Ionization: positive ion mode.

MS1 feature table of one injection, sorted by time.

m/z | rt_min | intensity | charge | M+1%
569.251 | 10.31 | 4.2e1 | - | -
336.272 | 10.31 | 3.6e1 | - | -
128.957 | 10.31 | 3.6e1 | - | -
615.307 | 10.31 | 3.2e1 | - | -
1407.645 | 10.31 | 2.3e1 | - | -
516.325 | 10.32 | 4.6e1 | - | -
715.343 | 10.32 | 3.1e1 | 1 | 52
568.242 | 10.32 | 2.7e1 | - | -
575.280 | 10.32 | 2.5e1 | - | -
1375.751 | 10.32 | 2.5e1 | - | -
779.309 | 10.32 | 2.2e1 | - | -
285.119 | 10.32 | 1.9e1 | - | -
572.245 | 10.32 | 1.8e1 | - | -
571.255 | 10.33 | 5.2e1 | - | -
366.649 | 10.33 | 4.7e1 | - | -
728.302 | 10.33 | 2.0e1 | - | -
703.835 | 10.33 | 2.0e1 | - | -
735.301 | 10.33 | 1.8e1 | - | -
1408.665 | 10.33 | 1.7e1 | - | -
262.235 | 10.33 | 3.0e1 | - | -
128.952 | 10.35 | 2.9e1 | - | -
169.979 | 10.36 | 1.6e1 | - | -
341.273 | 10.37 | 2.2e1 | - | -
143.961 | 10.37 | 2.0e1 | - | -
381.267 | 10.38 | 7.4e1 | - | -
376.318 | 10.38 | 3.4e1 | - | -
158.962 | 10.39 | 8.5e1 | - | -
391.329 | 10.39 | 3.0e1 | - | -
478.290 | 10.42 | 4.4e1 | - | -
1032.560 | 10.44 | 2.6e1 | - | -
112.521 | 10.45 | 1.8e1 | - | -
182.983 | 10.46 | 2.4e1 | - | -
213.152 | 10.47 | 3.3e1 | - | -
184.075 | 10.47 | 2.2e1 | - | -
452.250 | 10.48 | 6.0e1 | 1 | 31
617.253 | 10.48 | 5.0e1 | - | -
241.885 | 10.48 | 2.6e1 | - | -
277.620 | 10.48 | 2.1e1 | - | -
286.130 | 10.48 | 1.6e1 | - | -
181.127 | 10.49 | 4.0e1 | - | -
286.625 | 10.49 | 2.7e1 | - | -
141.960 | 10.50 | 5.6e1 | - | -
115.964 | 10.51 | 2.3e1 | - | -
143.961 | 10.53 | 1.8e1 | - | -
480.315 | 10.55 | 2.3e1 | - | -
460.272 | 10.56 | 3.0e1 | - | -
368.150 | 10.57 | 4.7e1 | - | -
415.212 | 10.57 | 1.9e1 | - | -
515.332 | 10.58 | 8.7e1 | - | -
569.241 | 10.58 | 3.7e1 | - | -
1044.025 | 10.58 | 3.2e1 | - | -
702.371 | 10.58 | 2.6e1 | - | -
734.309 | 10.58 | 2.2e1 | - | -
678.389 | 10.58 | 2.0e1 | - | -
293.218 | 10.59 | 8.2e1 | - | -
659.376 | 10.59 | 6.9e1 | - | -
715.355 | 10.59 | 3.4e1 | - | -
426.268 | 10.59 | 2.7e1 | - | -
730.796 | 10.59 | 2.7e1 | 1 | 67
516.329 | 10.59 | 2.7e1 | 1 | 20
570.253 | 10.59 | 1.6e1 | - | -
735.296 | 10.59 | 1.6e1 | - | -
728.307 | 10.60 | 2.8e1 | - | -
115.966 | 10.60 | 2.7e1 | - | -
143.965 | 10.60 | 2.4e1 | - | -
571.258 | 10.60 | 2.3e1 | - | -
309.211 | 10.60 | 2.1e1 | - | -
1353.761 | 10.60 | 1.8e1 | - | -
366.151 | 10.60 | 3.8e1 | - | -
706.858 | 10.60 | 2.8e1 | - | -
577.287 | 10.63 | 6.4e1 | - | -
468.312 | 10.63 | 6.1e1 | - | -
617.283 | 10.66 | 2.2e1 | - | -
649.214 | 10.66 | 1.8e1 | - | -
458.280 | 10.66 | 4.2e1 | - | -
184.989 | 10.66 | 2.3e1 | - | -
186.962 | 10.67 | 4.7e1 | - | -
617.255 | 10.71 | 3.0e1 | - | -
492.281 | 10.71 | 8.6e1 | 1 | 23
412.220 | 10.71 | 3.5e1 | - | -
540.311 | 10.71 | 2.8e1 | - | -
158.965 | 10.76 | 8.3e1 | - | -
110.020 | 10.76 | 4.1e1 | - | -
130.969 | 10.77 | 3.3e1 | - | -
111.522 | 10.77 | 2.6e1 | - | -
111.983 | 10.77 | 1.6e1 | - | -
115.967 | 10.81 | 3.3e1 | - | -
182.982 | 10.85 | 2.3e1 | - | -
186.964 | 10.86 | 4.1e1 | - | -
111.520 | 10.86 | 3.3e1 | - | -
113.018 | 10.88 | 2.5e1 | - | -
141.963 | 10.88 | 7.4e1 | - | -
139.990 | 10.90 | 4.0e1 | - | -
112.520 | 10.93 | 1.8e1 | - | -
111.523 | 10.95 | 3.0e1 | - | -
351.153 | 10.96 | 5.1e1 | - | -
353.156 | 10.96 | 2.4e1 | - | -
259.204 | 10.96 | 2.2e1 | - | -
331.139 | 10.97 | 4.3e1 | - | -
184.987 | 10.99 | 2.5e1 | - | -
595.286 | 10.99 | 3.4e1 | - | -
348.152 | 10.99 | 3.3e1 | - | -
595.308 | 11.00 | 4.4e1 | - | -
1016.550 | 11.00 | 2.2e1 | - | -
494.336 | 11.02 | 2.5e1 | - | -
432.893 | 11.03 | 2.5e1 | - | -
143.965 | 11.07 | 2.3e1 | - | -
661.390 | 11.08 | 2.7e1 | - | -
701.380 | 11.08 | 2.6e1 | - | -
368.163 | 11.08 | 2.5e1 | - | -
696.428 | 11.08 | 2.4e1 | - | -
128.955 | 11.09 | 3.9e1 | - | -
184.990 | 11.09 | 2.6e1 | - | -
533.218 | 11.14 | 3.3e1 | - | -
281.093 | 11.14 | 3.1e1 | - | -
229.055 | 11.14 | 2.9e1 | - | -
111.986 | 11.14 | 1.7e1 | - | -
532.225 | 11.14 | 1.6e1 | - | -
488.254 | 11.15 | 8.5e1 | - | -
1063.435 | 11.15 | 4.3e1 | 1 | 74
1031.511 | 11.15 | 2.8e1 | - | -
992.499 | 11.15 | 2.4e1 | - | -
241.192 | 11.15 | 2.3e1 | - | -
1065.447 | 11.15 | 5.3e1 | - | -
470.249 | 11.15 | 3.8e1 | - | -
528.244 | 11.15 | 3.4e1 | - | -
550.321 | 11.15 | 3.2e1 | - | -
461.194 | 11.15 | 3.1e1 | - | -
558.675 | 11.16 | 1.8e1 | - | -
291.207 | 11.20 | 3.3e1 | - | -
481.318 | 11.20 | 3.3e1 | - | -
494.339 | 11.20 | 2.8e1 | - | -
955.592 | 11.21 | 5.2e1 | - | -
471.174 | 11.21 | 3.7e1 | - | -
494.330 | 11.21 | 2.6e1 | - | -
410.197 | 11.21 | 2.6e1 | - | -
531.214 | 11.21 | 2.2e1 | - | -
534.223 | 11.22 | 3.3e1 | - | -
139.991 | 11.23 | 3.2e1 | - | -
154.998 | 11.23 | 1.9e1 | - | -
143.955 | 11.23 | 1.7e1 | - | -
412.219 | 11.25 | 7.6e1 | - | -
997.645 | 11.25 | 7.2e1 | - | -
502.336 | 11.25 | 4.1e1 | - | -
542.334 | 11.26 | 8.8e1 | - | -
1040.691 | 11.26 | 5.4e1 | - | -
549.304 | 11.26 | 4.8e1 | - | -
278.628 | 11.26 | 3.5e1 | - | -
547.305 | 11.26 | 7.8e1 | 2 | 52
287.634 | 11.26 | 5.7e1 | - | -
288.633 | 11.26 | 5.1e1 | - | -
139.995 | 11.26 | 3.1e1 | - | -
523.352 | 11.27 | 8.6e1 | - | -
240.106 | 11.27 | 6.7e1 | - | -
619.270 | 11.27 | 5.5e1 | - | -
548.802 | 11.27 | 3.3e1 | - | -
622.275 | 11.27 | 2.8e1 | - | -
333.251 | 11.29 | 4.3e1 | - | -
128.954 | 11.30 | 3.0e1 | - | -
639.198 | 11.31 | 3.2e1 | - | -
111.521 | 11.31 | 2.3e1 | - | -
141.001 | 11.31 | 1.7e1 | - | -
139.990 | 11.32 | 3.6e1 | - | -
186.961 | 11.33 | 2.7e1 | - | -
1149.540 | 11.34 | 4.8e1 | - | -
1051.631 | 11.34 | 3.7e1 | - | -
515.326 | 11.34 | 3.6e1 | - | -
534.339 | 11.34 | 2.2e1 | - | -
1151.547 | 11.34 | 2.1e1 | - | -
143.962 | 11.34 | 2.1e1 | - | -
336.280 | 11.35 | 3.5e1 | - | -
279.236 | 11.35 | 2.7e1 | - | -
543.784 | 11.35 | 2.6e1 | - | -
617.244 | 11.35 | 2.3e1 | - | -
568.242 | 11.36 | 6.8e1 | - | -
543.289 | 11.36 | 4.8e1 | - | -
542.788 | 11.36 | 2.0e1 | - | -
573.250 | 11.36 | 2.0e1 | - | -
309.213 | 11.36 | 1.9e1 | - | -
241.890 | 11.36 | 1.8e1 | - | -
355.291 | 11.37 | 4.9e1 | - | -
263.244 | 11.37 | 3.0e1 | - | -
1037.617 | 11.37 | 2.4e1 | - | -
696.421 | 11.37 | 2.3e1 | - | -
482.336 | 11.40 | 8.7e1 | - | -
139.990 | 11.41 | 4.4e1 | - | -
158.965 | 11.42 | 5.7e1 | - | -
141.962 | 11.43 | 6.1e1 | - | -
153.972 | 11.43 | 1.6e1 | - | -
128.954 | 11.44 | 2.8e1 | - | -
154.996 | 11.44 | 1.9e1 | - | -
111.521 | 11.45 | 2.8e1 | - | -
955.587 | 11.46 | 8.1e1 | - | -
275.206 | 11.46 | 3.7e1 | - | -
577.215 | 11.46 | 3.4e1 | - | -
392.189 | 11.47 | 3.3e1 | - | -
534.228 | 11.47 | 3.2e1 | - | -
211.041 | 11.48 | 2.4e1 | - | -
1036.499 | 11.48 | 2.3e1 | - | -
370.167 | 11.48 | 2.0e1 | - | -
561.186 | 11.48 | 8.2e1 | 1 | 36
558.175 | 11.48 | 6.8e1 | - | -
1010.531 | 11.48 | 5.3e1 | - | -
1063.447 | 11.48 | 3.4e1 | - | -
500.285 | 11.48 | 2.5e1 | - | -
130.968 | 11.48 | 2.3e1 | - | -
1038.479 | 11.48 | 2.2e1 | - | -
470.135 | 11.48 | 1.9e1 | - | -
559.183 | 11.49 | 6.3e1 | - | -
337.275 | 11.49 | 4.4e1 | - | -
1067.465 | 11.49 | 4.2e1 | - | -
241.199 | 11.49 | 3.7e1 | - | -
186.962 | 11.49 | 3.1e1 | - | -
533.216 | 11.49 | 2.4e1 | - | -
282.097 | 11.49 | 2.2e1 | - | -
519.740 | 11.49 | 1.9e1 | - | -
259.210 | 11.50 | 9.0e1 | - | -
229.052 | 11.50 | 5.3e1 | - | -
562.203 | 11.50 | 3.2e1 | - | -
997.633 | 11.51 | 4.7e1 | - | -
540.764 | 11.51 | 4.4e1 | - | -
567.223 | 11.51 | 1.9e1 | - | -
1013.552 | 11.52 | 5.6e1 | 1 | 58
541.768 | 11.52 | 4.2e1 | - | -
1069.469 | 11.52 | 2.4e1 | - | -
542.323 | 11.53 | 8.3e1 | - | -
529.261 | 11.53 | 5.4e1 | 1 | 45
560.192 | 11.53 | 4.9e1 | - | -
547.304 | 11.53 | 4.9e1 | 2 | 47
619.269 | 11.53 | 4.4e1 | - | -
546.803 | 11.53 | 2.6e1 | - | -
1080.518 | 11.53 | 2.0e1 | - | -
412.219 | 11.53 | 6.7e1 | - | -
288.631 | 11.53 | 3.9e1 | - | -
549.314 | 11.53 | 2.9e1 | - | -
287.633 | 11.54 | 5.1e1 | - | -
278.632 | 11.54 | 2.3e1 | - | -
143.964 | 11.54 | 2.1e1 | - | -
453.256 | 11.55 | 2.6e1 | - | -
287.128 | 11.58 | 2.1e1 | - | -
471.246 | 11.59 | 3.5e1 | - | -
279.240 | 11.59 | 2.5e1 | - | -
128.953 | 11.59 | 2.3e1 | - | -
542.289 | 11.59 | 8.7e1 | 2 | 51
571.251 | 11.59 | 5.6e1 | - | -
800.944 | 11.59 | 4.8e1 | 2 | 70
262.226 | 11.59 | 4.3e1 | - | -
263.239 | 11.59 | 2.5e1 | - | -
269.178 | 11.59 | 2.5e1 | - | -
313.022 | 11.59 | 1.7e1 | - | -
515.330 | 11.60 | 8.5e1 | - | -
569.247 | 11.60 | 7.4e1 | - | -
243.217 | 11.60 | 6.2e1 | - | -
311.035 | 11.60 | 4.0e1 | - | -
632.200 | 11.60 | 3.7e1 | - | -
309.215 | 11.60 | 3.3e1 | - | -
406.189 | 11.60 | 3.0e1 | - | -
1148.542 | 11.60 | 2.0e1 | - | -
601.276 | 11.60 | 1.8e1 | - | -
633.207 | 11.61 | 6.3e1 | - | -
637.210 | 11.61 | 3.8e1 | - | -
1082.568 | 11.61 | 3.5e1 | - | -
407.197 | 11.61 | 3.3e1 | - | -
309.034 | 11.61 | 3.1e1 | - | -
573.242 | 11.61 | 2.6e1 | - | -
511.255 | 11.61 | 2.4e1 | - | -
635.206 | 11.62 | 6.8e1 | - | -
140.993 | 11.63 | 2.2e1 | - | -
130.966 | 11.63 | 2.2e1 | - | -
632.206 | 11.64 | 4.4e1 | - | -
141.962 | 11.67 | 6.5e1 | - | -
241.895 | 11.67 | 1.9e1 | - | -
143.961 | 11.68 | 2.7e1 | - | -
651.240 | 11.72 | 4.8e1 | - | -
128.955 | 11.72 | 2.6e1 | - | -
653.230 | 11.73 | 4.5e1 | - | -
241.892 | 11.75 | 2.1e1 | - | -
261.231 | 11.75 | 1.7e1 | - | -
280.244 | 11.76 | 8.0e1 | - | -
353.167 | 11.76 | 2.6e1 | - | -
350.164 | 11.77 | 2.1e1 | - | -
335.158 | 11.78 | 3.7e1 | - | -
350.168 | 11.78 | 2.7e1 | - | -
113.967 | 11.79 | 4.9e1 | - | -
1103.083 | 11.79 | 2.1e1 | - | -
478.307 | 11.80 | 2.8e1 | - | -
1103.842 | 11.80 | 2.4e1 | - | -
143.964 | 11.81 | 3.7e1 | - | -
140.997 | 11.82 | 3.2e1 | - | -
128.956 | 11.82 | 2.4e1 | - | -
241.886 | 11.84 | 1.9e1 | - | -
112.522 | 11.85 | 2.4e1 | - | -
158.964 | 11.86 | 6.1e1 | - | -
111.522 | 11.86 | 3.6e1 | - | -
113.016 | 11.86 | 2.3e1 | - | -
184.988 | 11.86 | 2.8e1 | - | -
128.955 | 11.88 | 3.0e1 | - | -
100.013 | 11.88 | 1.7e1 | - | -
660.504 | 11.91 | 3.7e1 | - | -
143.965 | 11.91 | 3.3e1 | - | -
469.139 | 11.91 | 1.8e1 | - | -
507.280 | 11.92 | 8.6e1 | 1 | 40
253.055 | 11.92 | 3.0e1 | - | -
182.975 | 11.92 | 2.7e1 | - | -
130.971 | 11.92 | 2.1e1 | - | -
471.259 | 11.92 | 6.7e1 | 1 | 30
455.227 | 11.92 | 3.6e1 | - | -
465.272 | 11.92 | 2.8e1 | - | -
560.183 | 11.92 | 2.1e1 | - | -
261.226 | 11.93 | 6.1e1 | - | -
529.254 | 11.93 | 3.2e1 | - | -
489.160 | 11.93 | 2.4e1 | - | -
940.497 | 11.93 | 1.8e1 | - | -
523.283 | 11.93 | 1.7e1 | - | -
101.074 | 11.93 | 1.6e1 | - | -
616.472 | 11.94 | 6.5e1 | - | -
865.470 | 11.94 | 2.4e1 | - | -
271.059 | 11.94 | 1.9e1 | - | -
616.478 | 11.95 | 7.9e1 | - | -
253.047 | 11.95 | 3.9e1 | - | -
241.890 | 11.95 | 2.4e1 | - | -
621.429 | 11.95 | 1.9e1 | - | -
415.233 | 11.96 | 5.2e1 | - | -
394.354 | 11.97 | 2.3e1 | - | -
115.968 | 11.97 | 3.0e1 | - | -
573.442 | 11.98 | 4.9e1 | - | -
511.390 | 11.99 | 7.0e1 | - | -
542.431 | 11.99 | 5.0e1 | - | -
533.378 | 12.01 | 8.9e1 | - | -
499.418 | 12.01 | 2.6e1 | - | -
322.305 | 12.02 | 4.1e1 | - | -
513.416 | 12.02 | 2.5e1 | - | -
356.153 | 12.02 | 2.2e1 | - | -
269.210 | 12.02 | 1.9e1 | - | -
505.318 | 12.03 | 2.2e1 | - | -
437.362 | 12.03 | 1.9e1 | - | -
543.441 | 12.03 | 1.6e1 | - | -
503.361 | 12.03 | 1.6e1 | - | -
469.390 | 12.03 | 4.9e1 | - | -
141.965 | 12.04 | 6.5e1 | - | -
247.227 | 12.04 | 1.7e1 | - | -
139.990 | 12.05 | 4.5e1 | - | -
154.987 | 12.05 | 2.8e1 | - | -
337.294 | 12.05 | 2.7e1 | - | -
417.272 | 12.05 | 2.3e1 | - | -
461.298 | 12.05 | 2.1e1 | - | -
140.993 | 12.05 | 2.1e1 | - | -
151.097 | 12.05 | 1.8e1 | - | -
352.314 | 12.06 | 7.7e1 | - | -
459.338 | 12.06 | 3.5e1 | - | -
143.962 | 12.07 | 3.7e1 | - | -
393.331 | 12.08 | 4.2e1 | - | -
482.421 | 12.08 | 1.6e1 | - | -
110.020 | 12.10 | 4.0e1 | - | -
415.305 | 12.11 | 7.9e1 | - | -
186.972 | 12.11 | 3.2e1 | - | -
415.314 | 12.12 | 8.1e1 | - | -
141.961 | 12.12 | 6.5e1 | - | -
115.970 | 12.12 | 2.8e1 | - | -
907.592 | 12.12 | 1.7e1 | - | -
112.520 | 12.13 | 2.3e1 | - | -
371.278 | 12.13 | 5.9e1 | - | -
327.260 | 12.13 | 2.5e1 | - | -
100.015 | 12.13 | 1.6e1 | - | -
349.303 | 12.14 | 7.7e1 | - | -
371.286 | 12.14 | 6.5e1 | - | -
305.275 | 12.14 | 2.6e1 | - | -
262.149 | 12.15 | 4.6e1 | - | -
184.990 | 12.15 | 3.5e1 | - | -
620.433 | 12.15 | 1.7e1 | - | -
394.355 | 12.16 | 6.8e1 | - | -
161.100 | 12.16 | 2.2e1 | - | -
524.309 | 12.17 | 5.1e1 | - | -
296.149 | 12.18 | 3.8e1 | - | -
276.636 | 12.18 | 3.7e1 | - | -
298.151 | 12.18 | 1.7e1 | - | -
595.259 | 12.19 | 3.7e1 | - | -
393.324 | 12.19 | 3.3e1 | - | -
275.638 | 12.19 | 3.1e1 | - | -
525.807 | 12.19 | 1.8e1 | - | -
580.296 | 12.19 | 6.0e1 | - | -
371.285 | 12.19 | 5.4e1 | - | -
518.334 | 12.19 | 4.9e1 | - | -
532.389 | 12.19 | 4.5e1 | - | -
513.320 | 12.20 | 2.5e1 | - | -
241.889 | 12.20 | 1.8e1 | - | -
139.991 | 12.21 | 5.4e1 | - | -
128.954 | 12.21 | 2.5e1 | - | -
158.970 | 12.22 | 4.4e1 | 1 | 19
428.338 | 12.24 | 3.8e1 | - | -
444.337 | 12.24 | 3.1e1 | - | -
472.368 | 12.24 | 3.0e1 | - | -
117.962 | 12.25 | 1.7e1 | - | -
454.292 | 12.25 | 1.6e1 | - | -
433.245 | 12.26 | 4.2e1 | - | -
145.957 | 12.26 | 1.9e1 | - | -
141.002 | 12.28 | 2.0e1 | - | -
415.231 | 12.30 | 4.7e1 | - | -
454.379 | 12.30 | 2.2e1 | - | -
113.018 | 12.30 | 3.1e1 | - | -
